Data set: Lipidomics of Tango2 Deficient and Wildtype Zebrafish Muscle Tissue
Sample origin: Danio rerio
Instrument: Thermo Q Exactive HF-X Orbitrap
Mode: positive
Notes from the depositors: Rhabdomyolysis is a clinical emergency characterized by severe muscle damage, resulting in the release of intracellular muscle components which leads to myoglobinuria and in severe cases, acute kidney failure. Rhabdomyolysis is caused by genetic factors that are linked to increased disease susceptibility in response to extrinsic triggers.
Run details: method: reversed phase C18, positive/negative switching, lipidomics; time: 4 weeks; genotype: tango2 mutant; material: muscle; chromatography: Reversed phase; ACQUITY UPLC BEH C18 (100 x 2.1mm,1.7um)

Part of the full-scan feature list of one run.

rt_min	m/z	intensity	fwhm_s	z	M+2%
14.91	852.7679	2.3e6	5	1	-
14.91	785.7214	2.0e6	11	-	-
14.91	917.8380	1.9e6	12	-	-
14.91	838.7571	1.9e6	5	-	-
14.91	930.8884	1.9e6	5	-	-
14.91	1479.0143	1.6e6	56	-	-
14.91	608.3943	1.0e6	32	-	-
14.93	869.7000	9.1e6	9	1	18
14.93	629.5507	7.8e6	12	1	-
14.93	681.6512	6.4e6	416	-	-
14.93	931.7719	6.1e6	8	1	-
14.93	904.7998	4.9e6	9	1	-
14.93	843.6843	4.8e6	9	1	27
14.93	938.8166	4.1e6	30	1	-
14.93	909.7887	4.0e6	13	-	-
14.93	878.7822	3.5e6	8	1	-
14.93	1038.9778	1.7e6	5	1	-
14.93	1034.0646	1.2e6	18	-	-
14.93	326.3785	1.2e6	178	-	-
14.93	566.5713	9.6e5	156	-	-
14.93	593.5980	9.3e5	93	-	-
14.95	631.5663	6.5e6	9	1	-
14.95	947.7450	2.9e6	9	-	-
14.95	1099.0385	1.8e6	38	-	-
14.95	1387.5736	1.5e6	27	-	-
14.95	648.6490	1.4e6	31	-	-
14.95	340.3942	1.4e6	406	-	-
14.95	1134.3136	1.0e6	54	-	-
14.98	955.7736	5.2e6	7	1	-
14.98	933.7872	4.6e6	8	-	-
14.98	744.7598	2.9e6	7	-	-
14.98	942.8517	2.9e6	9	1	-
14.98	696.6869	1.8e6	11	-	-
14.98	1052.8654	1.3e6	13	-	-
14.98	284.2951	1.2e6	199	-	-
14.98	1503.0142	8.5e5	9	-	-
14.98	566.9132	7.7e5	16	-	-
15.00	971.7477	2.4e6	5	-	-
15.00	1006.8448	1.7e6	5	-	-
15.00	1012.0415	1.5e6	12	-	-
15.00	650.5233	1.4e6	7	-	-
15.00	335.1310	1.2e6	14	-	-
15.00	768.7083	1.2e6	15	-	-
15.00	538.5396	7.7e5	12	-	-
15.02	1002.8495	8.2e6	8	1	-
15.02	1512.4655	6.8e6	7	-	-
15.02	788.6162	1.8e6	8	-	-
15.02	1482.0386	1.2e6	49	-	-
15.02	973.7604	1.0e6	11	-	-
15.04	623.5616	6.8e6	7	1	-
15.04	595.5305	4.0e6	5	-	-
15.04	896.8283	1.7e6	5	-	-
15.06	883.7163	3.6e6	12	1	-
15.06	1073.0230	3.1e6	23	1	40
15.06	615.5352	2.9e6	14	1	-
15.06	654.5543	1.4e6	30	-	-
15.06	700.6068	6.5e5	10	-	-
15.09	893.7574	7.1e6	12	1	-
15.09	857.7010	4.6e6	11	1	21
15.09	831.6852	4.1e6	11	1	27
15.09	892.7952	4.0e6	19	1	-
15.09	865.8005	3.5e6	13	-	-
15.09	1047.0058	3.3e6	20	1	-
15.09	369.3520	3.3e6	12	1	-
15.09	909.7316	3.2e6	11	1	-
15.09	764.7863	3.2e6	7	1	-
15.09	918.8094	2.8e6	15	1	-
15.09	944.8244	2.7e6	11	1	-
15.09	799.7367	2.2e6	9	1	-
15.09	957.7857	2.2e6	15	1	95
15.09	935.8051	1.7e6	18	-	-
15.09	773.7381	1.7e6	27	-	-
15.09	495.4051	1.7e6	9	-	-
15.09	975.7586	1.6e6	8	-	-
15.09	1028.8638	1.5e6	13	-	-
15.09	588.5076	1.4e6	8	-	-
15.09	1457.0288	1.2e6	38	-	-
15.09	595.4727	1.1e6	5	-	-
15.09	618.5543	1.0e6	12	-	-
15.09	1036.0777	9.6e5	8	-	-
15.13	1020.9902	2.1e6	16	1	-
15.16	919.7722	2.0e6	16	-	-
15.16	710.7028	1.2e6	12	-	-
15.16	1052.0726	1.0e6	8	1	-
15.18	941.9998	5.4e6	7	1	-
15.18	964.8348	2.8e6	14	1	-
15.18	959.0270	1.6e6	8	1	-
15.20	1586.4837	6.5e6	7	1	-
15.20	747.7227	1.5e6	11	-	-
15.20	886.8597	1.2e6	5	-	-
15.20	1041.9292	1.1e6	113	-	-
15.20	1945.5262	7.9e5	14	-	-
15.20	1054.8796	6.7e5	8	-	-
15.22	1152.0719	4.8e6	9	1	30
15.22	1184.0196	3.9e6	11	1	41
15.22	940.8322	3.9e6	14	1	26
15.22	917.8548	2.2e6	7	-	-
15.22	595.5301	1.1e6	5	-	-
15.22	1205.1347	1.0e6	5	-	-
15.25	958.8417	8.3e6	9	1	21
15.25	865.7825	7.0e6	5	1	25
15.25	918.8545	5.3e6	11	1	-
15.25	885.7907	3.9e6	11	-	-
15.25	1219.1157	3.3e6	11	1	35
15.25	990.8482	2.9e6	7	1	-
15.25	944.8687	2.6e6	11	1	-
15.25	1100.0413	1.6e6	36	-	-
15.25	1125.0529	1.6e6	20	1	-
15.25	1151.0679	1.6e6	11	-	-
15.25	339.2896	1.5e6	11	-	-
15.25	523.8653	1.0e6	153	-	-
15.27	871.7161	9.4e6	9	1	24
15.27	631.5665	7.2e6	13	1	-
15.27	906.8125	5.7e6	9	1	-
15.27	218.8657	3.3e6	11	-	-
15.27	840.7700	3.1e6	9	1	-
15.27	859.7755	2.8e6	8	-	-
15.27	949.7632	2.0e6	11	-	-
15.27	619.6137	1.9e6	7	-	-
15.27	1714.5113	1.6e6	5	1	-
15.27	833.7590	1.4e6	8	-	-
15.27	958.9191	1.1e6	5	-	-
15.27	1260.0256	1.0e6	77	-	-
15.27	1579.4291	9.0e5	14	-	-
15.27	1057.0985	8.3e5	5	-	-
15.27	788.7230	7.2e5	18	-	-
15.29	845.7004	6.3e6	7	1	-
15.29	880.7975	5.0e6	7	1	-
15.29	657.5820	4.3e6	9	1	-
15.29	813.7529	4.0e6	8	1	-
15.29	256.2638	2.0e6	205	-	-
15.29	1310.1837	1.2e6	9	-	-
15.29	640.5870	9.9e5	139	-	-
15.29	598.4914	7.4e5	19	-	-
15.31	682.6540	2.7e6	253	-	-
15.31	914.8909	2.3e6	7	1	-
15.31	655.5662	1.6e6	14	-	-
15.31	960.8060	1.3e6	12	1	-
15.31	1267.1358	1.2e6	46	-	-
15.31	943.8422	1.2e6	11	-	-
15.31	341.3053	1.0e6	11	-	-
15.31	1309.1812	9.4e5	9	-	-
15.31	936.8085	9.1e5	11	-	-
15.31	1076.1143	8.6e5	12	-	-
15.31	608.3952	7.7e5	138	-	-
15.33	1004.8652	6.3e6	12	1	-
15.33	933.7873	4.0e6	13	1	-
15.33	911.8048	1.9e6	12	-	-
15.33	772.7918	1.8e6	5	-	-
15.33	724.7181	1.7e6	11	1	-
15.33	1008.9697	1.0e6	5	-	-
15.33	605.6237	1.0e6	9	-	-
15.36	633.5823	5.3e6	9	1	-
15.36	950.7657	1.2e6	11	-	-
15.36	729.6751	8.4e5	5	-	-
15.38	1661.5028	7.2e6	7	1	-
15.38	869.7583	7.0e6	15	1	22
15.38	719.6345	6.4e6	7	1	-
15.38	1030.8810	4.5e6	7	1	-
15.38	1660.5021	4.2e6	5	-	-
15.38	885.7325	2.8e6	14	1	-
15.38	608.5703	2.6e6	11	-	-
15.38	911.7484	2.1e6	14	1	-
15.38	983.8069	1.5e6	5	-	-
15.38	1061.0208	1.3e6	30	1	-
15.38	660.6015	1.1e6	10	-	-
15.38	900.8747	8.2e5	5	-	-
15.40	843.7426	6.9e6	12	-	-
15.40	651.5929	5.3e6	7	1	-
15.40	924.8578	2.6e6	5	1	-
15.40	920.8258	2.3e6	12	1	-
15.40	845.7485	1.3e6	12	-	-
15.43	895.7731	5.0e6	16	-	-
15.43	946.8425	1.5e6	14	1	-
15.43	895.8183	8.5e5	5	-	-
15.45	867.8168	1.8e6	16	-	-
15.45	665.4616	8.3e5	132	-	-
15.47	981.8667	2.7e6	27	-	-
15.47	859.7163	2.1e6	12	1	-
15.47	738.7343	1.8e6	8	-	-
15.47	828.7724	1.1e6	8	-	-
15.47	619.6395	9.0e5	5	-	-
15.49	617.5513	4.6e6	15	1	-
15.49	844.7457	4.3e6	12	-	-
15.49	921.7882	2.0e6	14	-	-
15.49	937.7631	7.8e5	10	-	-
15.49	587.5042	5.3e5	12	-	-
15.52	1022.9865	2.8e6	7	1	-
15.52	870.8654	1.7e6	7	1	-
15.52	645.5842	1.7e6	10	-	-
15.52	788.6150	1.4e6	8	-	-
15.52	761.5896	1.4e6	8	-	-
15.52	1040.9985	1.3e6	5	1	-
15.52	806.5704	1.1e6	5	-	-
15.52	589.5561	1.0e6	10	-	-
15.52	1094.1215	8.6e5	10	1	-
15.52	1387.5746	8.3e5	19	-	-
15.52	1035.0077	7.0e5	18	-	-
15.52	280.0970	6.6e5	11	-	-
15.52	321.0808	6.4e5	5	-	-
